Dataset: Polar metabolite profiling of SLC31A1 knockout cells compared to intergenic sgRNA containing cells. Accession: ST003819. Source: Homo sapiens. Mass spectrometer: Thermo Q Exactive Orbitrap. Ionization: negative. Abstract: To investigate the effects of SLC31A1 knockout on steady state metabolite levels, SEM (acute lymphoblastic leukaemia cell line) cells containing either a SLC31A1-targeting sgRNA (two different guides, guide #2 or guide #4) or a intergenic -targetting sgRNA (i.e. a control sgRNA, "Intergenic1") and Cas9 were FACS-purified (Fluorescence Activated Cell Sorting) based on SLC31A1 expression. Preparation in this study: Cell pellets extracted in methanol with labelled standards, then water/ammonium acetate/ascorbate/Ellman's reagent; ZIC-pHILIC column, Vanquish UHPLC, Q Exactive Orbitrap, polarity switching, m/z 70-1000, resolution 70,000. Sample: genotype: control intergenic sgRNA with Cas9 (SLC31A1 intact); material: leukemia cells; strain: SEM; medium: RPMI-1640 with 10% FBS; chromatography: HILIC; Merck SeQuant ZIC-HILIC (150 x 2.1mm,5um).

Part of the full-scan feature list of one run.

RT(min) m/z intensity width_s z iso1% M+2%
13.56 393.068 9.8e5 14 1 9 -
13.56 213.004 9.3e5 13 1 11 -
13.57 219.015 9.0e5 14 - - -
13.57 415.052 2.6e5 134 - - -
13.57 218.031 2.4e5 14 - - -
13.57 174.041 2.1e5 15 - - -
13.57 346.041 1.9e5 59 - - -
13.59 247.010 7.9e5 16 - - -
13.59 403.052 5.4e5 61 - - -
13.59 130.015 3.4e5 11 - - -
13.59 228.999 2.7e5 13 - - -
13.59 463.054 2.1e5 14 - - -
13.59 288.036 2.1e5 34 - - -
13.61 347.026 1.0e6 19 1 14 -
13.61 201.999 4.1e5 12 - - -
13.61 272.041 3.2e5 21 - - -
13.61 228.051 3.1e5 16 - - -
13.61 292.067 2.1e5 13 - - -
13.61 397.063 1.8e5 27 - - -
13.63 161.009 1.4e6 14 - - -
13.63 149.009 3.6e5 22 - - -
13.63 370.042 3.5e5 16 - - -
13.63 336.057 2.1e5 16 - - -
13.63 200.057 1.8e5 14 - - -
13.63 388.051 1.7e5 22 - - -
13.65 359.026 1.2e6 15 1 15 -
13.65 304.031 1.1e6 22 1 11 -
13.65 286.021 5.1e5 20 - - -
13.65 350.036 3.3e5 12 - - -
13.65 259.046 2.9e5 47 - - -
13.65 142.999 2.4e5 13 - - -
13.67 316.031 9.9e5 28 - - -
13.67 259.009 7.4e5 14 1 10 -
13.67 367.052 5.1e5 26 - - -
13.67 394.062 4.7e5 16 1 17 -
13.67 174.988 4.0e5 9 - - -
13.67 463.073 1.9e5 72 - - -
13.67 193.035 1.7e5 26 - - -
13.69 493.064 2.1e5 36 - - -
13.69 369.047 1.8e5 186 - - -
13.69 215.997 1.7e5 16 - - -
13.71 376.051 1.8e5 32 - - -
13.73 272.013 2.8e5 19 - - -
13.75 265.020 2.2e6 13 1 9 -
13.75 187.025 1.4e6 14 1 8 -
13.75 262.020 2.9e5 25 - - -
13.75 240.015 2.3e5 22 - - -
13.77 199.025 1.3e6 18 1 10 -
13.77 210.004 1.0e6 12 1 12 -
13.77 166.015 6.9e5 11 - - -
13.77 122.025 3.5e5 13 - - -
13.79 155.035 1.1e6 16 1 8 -
13.79 125.024 8.9e5 20 - - -
13.79 110.025 4.5e5 14 - - -
13.79 251.041 3.0e5 12 - - -
13.79 400.052 1.8e5 94 - - -
13.81 285.036 3.1e5 15 - - -
13.81 216.051 3.1e5 12 - - -
13.81 445.062 2.2e5 119 - - -
13.81 281.051 1.9e5 13 - - -
13.83 240.051 1.9e6 13 1 11 -
13.83 175.025 5.1e5 29 - - -
13.83 364.052 2.4e5 26 - - -
13.85 342.045 7.1e5 13 1 14 -
13.85 292.031 4.0e5 15 - - -
13.85 284.041 3.4e5 13 - - -
13.85 159.528 1.8e5 9 - - -
13.87 287.004 1.6e6 12 1 11 -
13.89 145.014 1.1e6 13 - - -
13.89 467.068 1.7e5 38 - - -
13.89 213.052 1.7e5 16 - - -
13.91 76.970 8.9e5 359 - - -
13.91 101.024 6.6e5 14 - - -
13.91 345.047 5.4e5 85 - - -
13.91 290.023 1.9e5 46 - - -
13.93 331.031 1.1e6 53 - - -
13.93 217.035 4.5e5 27 - - -
13.93 383.026 3.0e5 20 - - -
13.93 112.988 2.8e5 13 - - -
13.95 317.015 5.9e5 20 1 13 -
13.95 381.031 1.9e5 15 - - -
13.97 373.042 1.8e6 19 1 15 -
13.97 323.026 5.7e5 24 - - -
13.97 293.015 4.0e5 59 - - -
13.99 355.052 6.3e5 13 1 14 -
13.99 282.026 3.9e5 15 - - -
14.01 419.047 9.2e5 28 1 16 -
14.01 198.989 8.7e5 12 1 8 -
14.01 283.010 4.8e5 19 1 15 -
14.01 154.998 3.7e5 26 - - -
14.01 385.042 3.4e5 111 - - -
14.01 427.052 1.7e5 97 - - -
14.03 328.031 2.3e5 110 - - -
14.05 113.024 3.0e5 15 - - -
14.05 284.005 2.0e5 14 - - -
14.06 263.004 2.2e5 17 - - -
14.06 473.057 1.7e5 100 - - -
14.08 334.042 1.4e6 18 1 14 -
14.08 365.037 3.5e5 84 - - -
14.10 295.031 5.6e5 16 - - -
14.10 487.072 1.8e5 40 - - -
14.10 332.026 1.7e5 21 - - -
14.12 437.058 1.1e6 21 1 18 -
14.12 345.010 6.5e5 18 1 15 -
14.12 449.058 2.7e5 95 - - -
14.12 358.041 2.1e5 75 - - -
14.12 351.021 2.1e5 9 - - -
14.14 333.046 8.3e5 72 - - -
14.14 285.025 5.7e5 21 - - -
14.16 315.047 5.2e5 13 - - -
14.16 237.025 3.4e5 16 - - -
14.16 281.015 2.1e5 14 - - -
14.18 361.041 6.6e5 98 - - -
14.18 407.047 3.1e5 74 - - -
14.20 247.010 7.4e5 14 1 11 -
14.26 355.031 2.6e5 192 - - -
14.28 151.004 7.9e5 31 1 7 -
14.28 112.004 2.7e5 14 - - -
14.30 243.015 8.8e5 41 1 10 -
14.30 339.036 1.7e5 83 - - -
14.32 173.104 2.2e6 19 1 7 -
14.32 197.009 1.0e6 35 1 10 -
14.32 252.999 2.3e5 16 - - -
14.32 195.086 2.2e5 19 - - -
14.34 183.113 8.4e5 19 - - -
14.34 131.083 6.5e5 18 - - -
14.34 123.009 5.2e5 37 - - -
14.34 522.073 3.6e5 19 1 22 -
14.34 219.015 3.4e5 13 - - -
14.34 138.093 2.2e5 19 - - -
14.36 295.010 2.5e5 18 - - -
14.38 409.063 3.2e5 16 - - -
14.40 259.009 8.8e5 19 1 11 -
14.40 325.041 3.2e5 15 - - -
14.44 289.020 1.6e6 40 - - -
14.44 273.025 1.2e6 42 1 12 -
14.44 212.020 6.2e5 13 1 11 -
14.44 387.021 4.9e5 19 1 18 -
14.46 401.036 5.1e5 48 - - -
14.48 270.025 4.5e5 21 1 12 -
14.50 298.021 3.3e5 92 - - -
14.50 242.031 3.1e5 20 - - -
14.50 256.010 2.2e5 18 - - -
14.50 168.030 1.7e5 55 - - -
14.54 173.009 4.9e5 21 - - -
14.57 240.015 2.5e5 30 - - -
14.59 240.999 9.0e5 21 - - -
14.61 196.025 2.0e5 21 - - -
14.63 181.014 1.7e6 44 1 10 -
14.63 227.020 1.5e6 53 1 12 -
14.63 377.036 3.9e5 130 - - -
14.65 329.052 5.9e5 38 1 14 -
14.65 241.035 3.3e5 18 - - -
14.65 463.054 2.3e5 13 - - -
14.69 302.016 1.2e6 13 1 12 -
14.69 329.015 3.6e5 31 - - -
14.69 359.062 2.0e5 31 - - -
14.69 444.025 1.8e5 15 - - -
14.71 213.999 3.7e5 12 - - -
14.71 327.036 3.4e5 133 - - -
14.71 170.010 3.2e5 15 - - -
14.73 275.052 2.1e5 13 - - -
14.75 196.976 2.3e5 12 - - -
14.77 194.010 2.0e5 15 - - -
14.79 225.999 9.1e5 18 1 11 -
14.79 213.004 4.6e5 25 - - -
14.79 150.020 1.8e5 13 - - -
14.81 305.015 4.8e5 98 - - -
14.85 275.004 1.3e6 13 1 13 -
14.85 231.015 6.4e5 13 1 9 -
14.85 179.020 2.9e5 13 - - -
14.85 185.009 2.4e5 23 - - -
14.89 194.906 1.9e6 56 - - -
14.89 221.030 3.8e5 13 - - -
14.91 375.021 2.6e5 39 - - -
14.93 291.036 4.7e5 14 1 13 -
14.93 154.015 4.2e5 14 - - -
14.95 112.937 3.4e5 34 - - -
14.95 219.051 1.9e5 13 - - -
14.97 116.928 6.0e5 72 - - -
14.97 149.009 5.4e5 13 - - -
14.99 258.025 3.0e5 14 - - -
15.01 333.010 1.9e5 38 - - -
15.03 389.036 8.0e5 38 1 16 -
15.03 272.883 3.6e5 54 - - -
15.09 195.906 2.8e5 52 - - -
15.13 252.015 1.8e5 15 - - -
15.15 381.031 2.2e5 18 - - -
15.17 325.020 6.8e5 17 1 15 -
15.17 228.999 6.1e5 14 1 9 -
15.19 343.031 4.8e5 157 - - -
15.19 431.047 2.7e5 139 - - -
15.21 209.009 9.8e5 31 1 10 -
15.23 249.025 7.1e5 14 1 8 -
15.25 258.921 2.1e5 234 - - -
15.25 435.042 1.7e5 87 - - -
15.27 228.015 6.4e5 12 1 8 -
15.31 354.047 1.7e5 29 - - -
15.33 259.010 2.3e6 13 1 10 2
15.33 187.025 9.2e5 13 1 9 -
